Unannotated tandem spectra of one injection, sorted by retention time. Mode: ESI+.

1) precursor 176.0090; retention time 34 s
strong (>30%): 95.0087 104.0139 116.0053
medium (5-30%): 76.9983 86.0025 86.9920 96.0003 109.9892 125.0093 146.0070
weak (<5%): 77.9810 116.9964 118.0018 118.9930 147.0027

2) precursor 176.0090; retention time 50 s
strong (>30%): 95.0088 104.0138 116.0056
medium (5-30%): 86.0018 86.9913 95.9971 117.9993 125.0119
weak (<5%): 78.0160 107.0585 108.0096 117.0008 120.0025 120.9409

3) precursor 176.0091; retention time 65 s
strong (>30%): 95.0103 104.0129 116.0068
medium (5-30%): 77.9939 86.0046 86.9910 96.0014 99.9906 105.0159 108.9968 125.0123 129.0082
weak (<5%): 78.0450 78.9857 86.0512 100.9704 107.0011 108.0108 109.9866

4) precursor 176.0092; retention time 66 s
strong (>30%): 86.0018 95.0085 104.0147 116.0046
medium (5-30%): 86.9928 87.9979 107.9857 108.9948 118.0043 125.0099 146.0091
weak (<5%): 76.0461 86.1094 95.9965 113.0189 137.9658

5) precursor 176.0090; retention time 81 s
strong (>30%): 86.0029 95.0081 104.0140
medium (5-30%): 76.9974 78.9926 86.9905 96.0019 109.9860 116.0056 125.0115 154.9676
weak (<5%): 77.9916 86.1140 98.9128 105.0155 113.0253 115.9869 117.9972 118.9946 146.0078 171.0830

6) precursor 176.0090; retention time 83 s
strong (>30%): 86.0027 95.0086 104.0151 116.0049
medium (5-30%): 77.9861 86.9937 99.0061 125.0109 137.0031
weak (<5%): 87.9968 96.0010 103.9883 116.9995 146.0031

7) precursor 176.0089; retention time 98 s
strong (>30%): 86.0031 95.0084 104.0147 116.0067 125.0112
medium (5-30%): 76.9981 80.0222 87.0026 87.9920 96.0002 129.0073 146.0048
weak (<5%): 94.8820 94.9883

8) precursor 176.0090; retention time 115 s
strong (>30%): 95.0087 104.0127
medium (5-30%): 86.0020 86.9942 95.9994 107.0018 116.0016 125.0093 138.9731 146.0073 156.9847
weak (<5%): 76.9982 77.9804 97.9945 116.9930

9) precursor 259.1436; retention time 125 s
strong (>30%): 182.0974 182.1169
medium (5-30%): 70.0640 71.0479 84.0805 86.0598 97.0644 105.0698 111.0877 112.0775 113.0513 123.0803 125.0937 130.0370 130.0695 132.0440 133.1026 137.0178 137.0949 143.0776 145.1027 146.0598 150.9478 152.1016 152.9635 154.0846 163.0927 167.0738 168.0865 181.0842 196.1017 198.1268 221.0637 241.0265 241.0856 242.1139

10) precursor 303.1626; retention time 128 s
strong (>30%): 79.0203 95.0853 149.0956 207.1391
medium (5-30%): 79.0515 80.0579 91.0539 93.0702 105.0456 107.0830 109.0600 109.1023 115.0512 119.0867 121.1031 123.0793 135.1165 137.0978 147.0808 148.9672 151.0722 155.0260 158.0624 158.1055 161.1306 163.1118 165.1263 168.0894 174.1056 181.1229 182.9253 189.1262 225.1415
weak (<5%): 125.0889 139.0671 191.1485

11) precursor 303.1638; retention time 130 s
strong (>30%): 79.0208 95.0859 121.1026 123.0789 161.1323
medium (5-30%): 79.0531 81.0234 85.0280 95.0465 119.0554 119.0852 128.0067 135.1145 137.0108 137.0946 138.1000 140.0771 141.0878 143.0815 147.1150 149.0919 152.0406 155.0151 156.0846 163.1118 165.1245 169.0726 189.1289 191.1023 193.0958 198.1874 207.1200 208.1335 209.0899 225.0085 226.1437

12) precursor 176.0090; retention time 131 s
strong (>30%): 95.0086 104.0147 116.0065
medium (5-30%): 95.9975 109.9929 125.0087 146.0071
weak (<5%): 76.9939 86.0042 94.9857 96.9960 107.0023 107.9881 129.0016 154.9613

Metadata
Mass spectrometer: Maxis II HD Bruker q-TOF
Run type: standard
Material: 1-methoxy-3-methyl-9H-carbazole
Data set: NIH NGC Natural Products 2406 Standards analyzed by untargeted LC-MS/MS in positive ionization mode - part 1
